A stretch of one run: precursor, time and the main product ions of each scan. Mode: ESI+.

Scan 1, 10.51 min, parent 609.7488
608.742(2)
609.075(2)
609.414(93)
609.549(1)
609.613(1)
609.749(100)
610.083(62)

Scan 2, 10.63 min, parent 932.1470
158.966(2)
216.924(1)
226.954(6)
265.964(1)
420.882(2)
621.422(1)
737.496(1)
795.553(1)
853.587(1)
902.627(13)
903.129(10)
903.636(5)
904.130(2)
928.608(1)
929.618(1)
930.641(11)
932.147(100)

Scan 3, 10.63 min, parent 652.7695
158.965(5)
226.954(8)
337.106(100)
338.110(18)
628.763(23)
629.095(20)
629.428(11)
629.771(7)
652.769(13)

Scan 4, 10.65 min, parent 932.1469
158.965(1)
175.133(1)
186.125(1)
226.953(2)
420.890(1)
447.290(1)
563.379(1)
565.385(1)
621.409(1)
679.455(1)
795.550(1)
902.624(4)
903.134(3)
903.637(1)
924.380(1)
930.183(1)
930.641(7)
932.147(100)

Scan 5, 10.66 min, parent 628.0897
117.094(3)
158.965(16)
216.923(14)
218.919(7)
226.953(34)
389.255(6)
409.266(3)
409.771(5)
438.288(4)
447.293(6)
467.309(5)
505.338(4)
609.412(7)
609.748(8)
610.085(3)
621.422(4)
628.092(100)

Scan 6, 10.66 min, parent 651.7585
226.953(8)
337.107(100)
338.111(17)
628.092(4)
628.426(4)
628.762(52)
629.098(55)
629.431(35)
629.766(25)
630.097(6)

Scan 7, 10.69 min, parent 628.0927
90.978(6)
117.092(4)
158.965(9)
175.132(4)
216.925(13)
226.953(27)
380.248(5)
389.254(9)
409.264(4)
438.290(9)
447.296(7)
467.313(5)
467.812(4)
496.335(5)
505.337(6)
563.379(5)
621.419(8)
628.093(100)

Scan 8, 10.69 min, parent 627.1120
90.978(15)
158.965(35)
216.925(52)
218.923(15)
226.954(100)
331.216(11)
380.249(10)
389.256(15)
409.267(15)
438.286(19)
447.294(21)
448.295(9)
467.305(10)
496.333(13)
505.336(19)
563.381(9)
621.424(16)
622.418(9)

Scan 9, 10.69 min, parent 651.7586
158.966(4)
226.951(8)
337.107(91)
338.111(21)
628.090(4)
628.761(84)
629.098(100)
629.432(68)
629.764(31)
630.102(8)
648.692(3)
648.938(3)

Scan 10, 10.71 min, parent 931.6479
117.093(1)
186.125(1)
226.955(1)
389.258(1)
447.294(1)
505.333(1)
563.374(1)
621.416(1)
679.462(1)
737.504(1)
795.542(1)
931.646(100)

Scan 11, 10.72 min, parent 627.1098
90.977(17)
158.966(52)
216.924(68)
218.920(15)
226.953(100)
380.248(21)
389.250(41)
409.267(26)
409.772(19)
438.290(39)
447.291(44)
467.313(22)
496.328(21)
505.339(25)
525.352(19)
563.377(21)
621.420(39)
622.421(17)

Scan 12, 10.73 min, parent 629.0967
447.293(1)
629.097(100)

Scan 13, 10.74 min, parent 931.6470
117.091(1)
226.951(1)
447.293(1)
679.466(1)
737.503(1)
795.544(1)
931.647(100)

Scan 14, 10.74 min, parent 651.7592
158.966(3)
226.954(4)
337.106(48)
338.110(10)
628.762(96)
629.097(100)
629.431(66)
629.768(25)
630.103(10)
630.431(3)
648.445(6)

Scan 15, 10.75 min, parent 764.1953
158.963(10)
216.924(19)
218.921(8)
226.954(44)
227.959(3)
265.961(3)
352.893(5)
354.896(4)
362.927(4)
420.884(4)
422.883(5)
743.756(2)
744.485(2)
744.843(9)
745.184(8)
745.513(5)
745.855(2)
764.194(100)

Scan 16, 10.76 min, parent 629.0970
628.091(1)
628.426(1)
628.762(95)
628.847(1)
628.917(1)
629.097(100)
629.432(66)

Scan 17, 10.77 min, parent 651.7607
158.966(4)
226.956(5)
337.106(44)
338.112(8)
628.764(96)
629.096(100)
629.432(63)
629.767(26)
630.100(10)
648.446(6)
648.779(5)

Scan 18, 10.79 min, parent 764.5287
90.976(3)
158.964(6)
216.925(8)
218.920(5)
226.953(22)
294.941(2)
352.899(2)
354.901(3)
362.928(2)
420.884(2)
422.877(2)
430.921(1)
628.765(2)
744.850(4)
745.177(2)
745.511(3)
745.831(1)
764.529(100)

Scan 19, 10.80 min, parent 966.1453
158.965(4)
216.922(4)
226.954(12)
265.965(5)
352.900(6)
362.927(5)
420.884(8)
430.916(4)
488.869(3)
931.646(100)
932.148(98)
932.655(52)
933.148(24)
933.656(8)

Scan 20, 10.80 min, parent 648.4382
226.954(6)
337.107(57)
338.113(6)
628.763(100)
629.097(85)
629.433(54)
629.766(15)
630.099(4)
648.444(36)

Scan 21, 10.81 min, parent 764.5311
90.977(3)
158.966(7)
216.923(6)
218.923(3)
226.954(20)
352.896(3)
354.898(1)
362.927(2)
420.884(2)
422.884(2)
430.919(1)
467.806(1)
525.356(2)
743.761(1)
744.840(1)
745.185(3)
745.520(1)
764.530(100)

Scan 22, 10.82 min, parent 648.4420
226.952(7)
337.106(73)
338.110(10)
628.764(100)
629.097(97)
629.433(59)
629.764(27)
630.099(6)
648.445(69)

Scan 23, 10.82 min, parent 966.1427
158.965(4)
226.953(19)
265.966(4)
352.900(8)
362.928(6)
420.887(7)
488.869(3)
556.862(5)
931.647(98)
932.148(100)
932.652(59)
933.153(26)
933.656(14)
962.180(3)
962.664(3)

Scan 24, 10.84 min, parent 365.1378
90.977(100)
158.966(69)
226.951(21)
365.139(65)

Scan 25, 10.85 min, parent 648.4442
90.976(1)
158.966(2)
226.954(5)
337.106(42)
338.110(6)
628.763(44)
629.097(45)
629.429(23)
629.768(11)
630.093(2)
648.444(100)

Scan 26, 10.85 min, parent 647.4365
90.979(4)
120.985(4)
129.987(4)
158.964(8)
226.952(12)
265.967(3)
337.107(91)
338.110(6)
389.252(4)
628.762(100)
629.097(95)
629.433(40)
629.765(12)
644.011(3)
647.436(68)

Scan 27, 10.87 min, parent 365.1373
90.977(100)
158.965(71)
226.950(25)
365.136(51)

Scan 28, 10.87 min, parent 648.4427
90.977(1)
129.988(1)
158.965(1)
197.974(1)
226.954(2)
265.962(1)
337.106(18)
338.109(3)
438.296(1)
438.791(1)
447.291(1)
621.407(1)
628.761(12)
629.096(13)
629.432(7)
629.771(3)
630.100(1)
648.444(100)

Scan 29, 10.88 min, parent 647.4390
90.975(5)
158.962(5)
226.951(12)
265.960(4)
337.106(88)
338.109(10)
389.249(5)
409.271(3)
447.294(3)
467.308(3)
496.334(3)
563.375(5)
621.412(5)
628.763(50)
629.095(49)
629.432(26)
629.768(6)
647.436(100)

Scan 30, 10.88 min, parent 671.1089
90.977(9)
129.989(5)
158.967(19)
197.981(5)
216.926(5)
226.952(39)
265.964(32)
352.898(5)
628.753(12)
629.089(8)
629.435(7)
647.436(17)
647.769(14)
648.109(95)
648.442(100)
648.778(49)
649.111(34)
649.444(14)

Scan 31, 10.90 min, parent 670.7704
90.976(7)
129.988(4)
158.966(8)
216.925(3)
226.953(16)
265.963(11)
629.103(4)
647.439(10)
647.764(6)
648.107(72)
648.443(100)
648.781(58)
649.110(27)
649.446(10)

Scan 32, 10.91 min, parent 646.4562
129.988(12)
226.954(19)
313.197(9)
337.105(100)
380.247(11)
389.252(13)
409.269(13)
438.283(18)
447.294(19)
467.306(14)
496.332(13)
505.329(14)
563.374(11)
621.414(15)
628.758(27)
644.012(12)

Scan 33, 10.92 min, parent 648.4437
158.966(1)
226.951(1)
337.105(6)
338.109(1)
447.293(1)
505.337(1)
628.763(1)
629.099(1)
629.431(1)
648.443(100)

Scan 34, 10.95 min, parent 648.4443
337.106(3)
389.254(1)
409.268(1)
648.444(100)

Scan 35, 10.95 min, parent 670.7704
158.966(4)
226.953(9)
265.964(6)
648.108(85)
648.444(100)
648.706(3)
648.778(69)
649.111(28)
649.451(11)

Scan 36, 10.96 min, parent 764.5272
158.965(2)
216.925(4)
218.922(2)
226.953(11)
265.963(1)
294.936(1)
352.895(1)
354.889(1)
362.931(1)
409.267(1)
422.882(1)
438.283(1)
467.306(1)
496.328(1)
496.838(1)
612.421(1)
744.002(1)
764.528(100)

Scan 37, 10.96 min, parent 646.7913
117.092(16)
158.967(13)
226.954(16)
265.965(14)
331.209(20)
337.104(100)
351.729(13)
380.246(12)
389.253(24)
409.272(16)
438.289(18)
447.294(16)
467.313(20)
467.817(12)
496.332(23)
505.337(37)
563.376(28)
621.422(24)

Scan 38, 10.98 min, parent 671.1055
158.966(4)
226.954(7)
265.963(5)
648.109(84)
648.444(100)
648.777(64)
649.111(30)
649.448(12)

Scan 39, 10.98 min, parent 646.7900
226.953(22)
265.964(12)
313.197(12)
337.106(100)
351.227(13)
380.240(16)
389.251(31)
409.269(36)
438.292(23)
438.795(13)
447.295(19)
467.308(21)
496.329(12)
505.334(24)
525.352(14)
563.380(24)
621.422(18)

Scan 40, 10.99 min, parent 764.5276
90.977(1)
158.964(3)
216.923(4)
218.923(2)
226.953(11)
227.954(1)
286.910(1)
352.898(1)
354.896(1)
362.920(1)
422.883(1)
438.293(1)
467.315(1)
648.103(1)
648.444(1)
679.468(1)
744.249(1)
764.527(100)

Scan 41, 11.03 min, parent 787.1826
90.978(7)
158.966(15)
216.922(6)
226.953(54)
243.939(8)
265.961(6)
362.930(5)
379.920(6)
488.842(5)
648.109(5)
764.195(78)
764.528(100)
764.859(68)
765.199(28)
765.529(16)
765.872(8)
783.883(6)
785.548(21)

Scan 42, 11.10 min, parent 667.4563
158.965(4)
226.952(13)
265.964(3)
648.111(95)
648.444(95)
648.777(58)
649.114(17)
649.449(5)
664.470(6)
667.456(100)

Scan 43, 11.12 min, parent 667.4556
158.964(4)
226.952(11)
256.965(2)
648.109(60)
648.354(2)
648.444(64)
648.646(2)
648.779(28)
649.111(13)
649.452(3)
664.472(3)
667.457(100)

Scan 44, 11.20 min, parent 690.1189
158.966(4)
216.921(9)
226.953(17)
265.964(4)
666.788(5)
667.455(74)
667.790(100)
668.040(3)
668.125(65)
668.458(26)
668.794(9)

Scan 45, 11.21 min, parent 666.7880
158.966(15)
216.925(7)
226.952(38)
256.960(6)
265.965(10)
371.239(6)
389.256(7)
409.267(9)
438.294(8)
447.288(6)
467.313(7)
563.373(5)
648.107(33)
648.445(16)
648.779(9)
663.461(20)
664.461(12)
666.784(100)

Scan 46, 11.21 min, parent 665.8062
90.978(15)
158.965(37)
216.926(19)
226.952(91)
255.937(17)
256.966(17)
265.966(35)
409.270(30)
409.768(16)
438.291(24)
447.293(25)
467.812(16)
496.335(22)
525.354(17)
648.114(26)
662.947(17)
663.203(25)
663.464(100)

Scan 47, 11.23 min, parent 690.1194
158.966(4)
216.923(6)
226.953(11)
666.787(4)
667.457(85)
667.792(100)
668.124(66)
668.460(29)
668.794(9)

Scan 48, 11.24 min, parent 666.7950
158.965(40)
226.954(100)
265.965(38)
331.218(23)
389.253(29)
409.271(26)
438.290(53)
447.292(28)
467.309(29)
525.353(32)
563.374(32)
621.421(27)
648.103(49)
648.442(49)
648.781(27)
662.546(22)
663.467(67)
664.468(27)

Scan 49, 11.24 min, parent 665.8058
129.988(28)
158.965(30)
226.953(100)
265.966(24)
380.245(23)
389.249(28)
409.269(28)
438.287(24)
438.790(24)
447.293(47)
467.314(26)
496.327(28)
505.334(32)
563.375(20)
621.419(23)
648.108(26)
663.204(41)
663.460(86)

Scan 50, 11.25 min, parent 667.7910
226.953(1)
667.791(100)

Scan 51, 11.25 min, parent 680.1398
158.966(22)
175.134(11)
216.923(13)
226.952(27)
313.203(9)
337.107(42)
365.139(100)
366.144(22)
371.247(10)
380.252(15)
389.251(24)
438.290(13)
447.290(28)
505.330(17)
563.376(16)
621.417(28)
622.421(9)
677.455(10)

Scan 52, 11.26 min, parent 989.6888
117.091(1)
158.966(2)
215.142(1)
226.954(10)
265.961(1)
294.938(1)
362.933(2)
379.928(1)
430.914(3)
447.908(2)
515.893(1)
692.812(1)
719.870(1)
960.664(1)
989.688(100)

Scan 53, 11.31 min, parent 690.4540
158.965(3)
226.953(9)
667.457(89)
667.791(100)
668.125(64)
668.460(33)
668.795(12)
669.129(4)

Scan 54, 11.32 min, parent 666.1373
158.965(33)
226.953(100)
265.963(24)
380.247(26)
380.751(22)
389.252(36)
409.271(57)
438.288(35)
438.791(35)
447.295(41)
467.311(44)
496.328(39)
505.332(46)
563.379(31)
621.415(40)
662.940(32)
663.190(38)
663.457(66)

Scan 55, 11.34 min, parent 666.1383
158.965(25)
226.953(100)
265.963(24)
380.247(32)
389.252(26)
409.269(28)
409.769(26)
438.285(35)
447.294(47)
467.312(35)
496.334(36)
505.333(41)
563.376(29)
621.414(45)
662.950(33)
663.195(35)
663.461(77)
664.467(30)

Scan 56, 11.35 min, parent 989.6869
90.977(1)
158.966(2)
175.137(1)
186.127(1)
226.953(7)
243.941(1)
265.965(1)
352.896(1)
362.927(2)
379.915(1)
430.917(2)
447.907(2)
621.424(1)
624.822(1)
692.804(1)
987.228(1)
989.686(100)

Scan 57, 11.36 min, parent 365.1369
90.977(100)
158.966(57)
226.953(22)
365.137(44)

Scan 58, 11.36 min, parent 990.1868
90.978(1)
158.969(1)
226.952(6)
265.964(1)
294.938(1)
362.929(1)
430.919(2)
447.908(2)
498.907(1)
515.887(1)
583.876(1)
602.829(1)
651.864(1)
679.459(1)
692.809(1)
795.546(1)
969.667(1)
990.187(100)

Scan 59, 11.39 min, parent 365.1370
90.977(100)
158.965(50)
226.954(21)
243.100(4)
365.138(37)

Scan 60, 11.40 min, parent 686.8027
226.951(5)
667.456(97)
667.790(100)
668.124(52)
668.460(18)
668.791(5)
686.804(43)

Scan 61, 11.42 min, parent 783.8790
90.977(3)
129.990(4)
158.965(5)
226.953(19)
265.965(7)
362.928(3)
667.450(3)
764.189(7)
764.524(7)
764.865(9)
765.192(3)
780.015(6)
780.198(5)
780.275(5)
780.526(9)
780.769(5)
781.025(3)
783.876(100)

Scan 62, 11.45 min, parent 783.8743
90.975(2)
129.988(3)
158.968(6)
226.953(15)
242.927(2)
265.965(6)
362.929(2)
667.459(2)
764.198(4)
764.529(5)
764.863(4)
765.201(2)
765.237(2)
779.864(2)
780.189(3)
780.530(8)
780.781(5)
783.876(100)

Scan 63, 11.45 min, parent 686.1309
158.963(4)
216.925(4)
226.953(15)
265.963(4)
667.456(100)
667.794(78)
668.123(53)
668.457(14)
683.428(4)
684.422(4)
686.133(56)

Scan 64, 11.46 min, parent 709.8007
158.964(10)
226.953(15)
243.942(5)
265.965(8)
365.135(12)
667.457(26)
667.794(25)
668.128(12)
668.457(6)
686.128(13)
686.467(11)
686.807(83)
687.138(100)
687.473(81)
687.808(38)
688.143(13)
688.482(6)
707.493(26)

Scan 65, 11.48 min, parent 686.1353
129.988(7)
158.964(6)
226.953(22)
265.969(4)
380.245(7)
447.293(7)
496.327(5)
583.390(4)
667.457(84)
667.793(100)
668.125(49)
668.466(11)
668.799(4)
679.462(4)
682.800(4)
683.416(4)
683.915(6)
686.134(90)

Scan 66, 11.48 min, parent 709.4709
158.964(6)
216.926(3)
226.956(6)
265.963(5)
365.138(11)
667.454(7)
667.794(8)
668.128(4)
686.128(6)
686.472(5)
686.804(87)
687.139(100)
687.386(3)
687.475(65)
687.806(32)
688.144(11)
688.472(6)
707.492(13)

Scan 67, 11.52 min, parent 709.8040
158.965(4)
226.955(7)
265.965(3)
365.138(6)
686.132(4)
686.468(4)
686.805(84)
687.140(100)
687.474(68)
687.806(31)
688.142(13)
688.474(3)
707.499(9)

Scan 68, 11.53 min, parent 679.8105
158.964(10)
226.954(31)
337.107(51)
365.137(100)
366.140(25)
380.247(17)
380.749(9)
389.251(11)
409.269(10)
409.769(9)
438.294(9)
467.311(14)
496.331(13)
621.424(11)
676.787(33)
677.121(45)
677.466(24)
677.794(16)

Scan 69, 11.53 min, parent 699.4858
90.977(6)
117.094(4)
158.965(23)
226.953(100)
294.942(5)
313.202(3)
362.928(14)
389.253(3)
430.915(6)
438.286(3)
447.292(6)
467.315(4)
505.336(4)
563.373(5)
621.422(5)
679.459(4)

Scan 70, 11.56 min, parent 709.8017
226.953(5)
365.135(4)
686.805(88)
687.138(100)
687.474(74)
687.807(32)
688.143(12)
688.475(4)
707.493(4)

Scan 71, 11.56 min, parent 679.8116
158.965(18)
226.953(23)
337.106(63)
338.110(20)
365.137(100)
366.140(25)
380.251(12)
389.256(11)
409.264(15)
438.285(22)
438.786(13)
447.295(20)
496.333(14)
496.827(12)
676.784(19)
677.125(20)
677.459(21)
677.798(13)

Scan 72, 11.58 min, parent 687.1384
686.134(1)
686.465(1)
686.592(1)
686.803(90)
686.898(1)
687.138(100)
687.231(1)
687.289(1)
687.473(69)
687.584(1)
687.623(1)

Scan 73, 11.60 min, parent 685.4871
175.136(47)
226.952(100)
380.249(44)
389.250(40)
409.269(51)
438.289(39)
447.292(72)
467.310(56)
496.335(54)
505.339(39)
525.352(48)
563.388(47)
621.416(73)
667.790(62)
679.459(47)
682.574(41)
683.419(52)

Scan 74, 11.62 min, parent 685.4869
226.954(100)
389.255(98)
409.267(66)
438.291(97)
447.296(54)
467.306(66)
496.332(54)
496.831(48)
505.332(78)
525.354(64)
554.371(50)
563.374(52)
621.410(44)
679.466(72)
680.463(42)

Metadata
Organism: Homo sapiens
MS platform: impact
Preparation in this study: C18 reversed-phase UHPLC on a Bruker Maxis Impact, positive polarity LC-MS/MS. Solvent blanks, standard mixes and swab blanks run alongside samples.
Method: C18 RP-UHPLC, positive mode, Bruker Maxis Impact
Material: Stool
Data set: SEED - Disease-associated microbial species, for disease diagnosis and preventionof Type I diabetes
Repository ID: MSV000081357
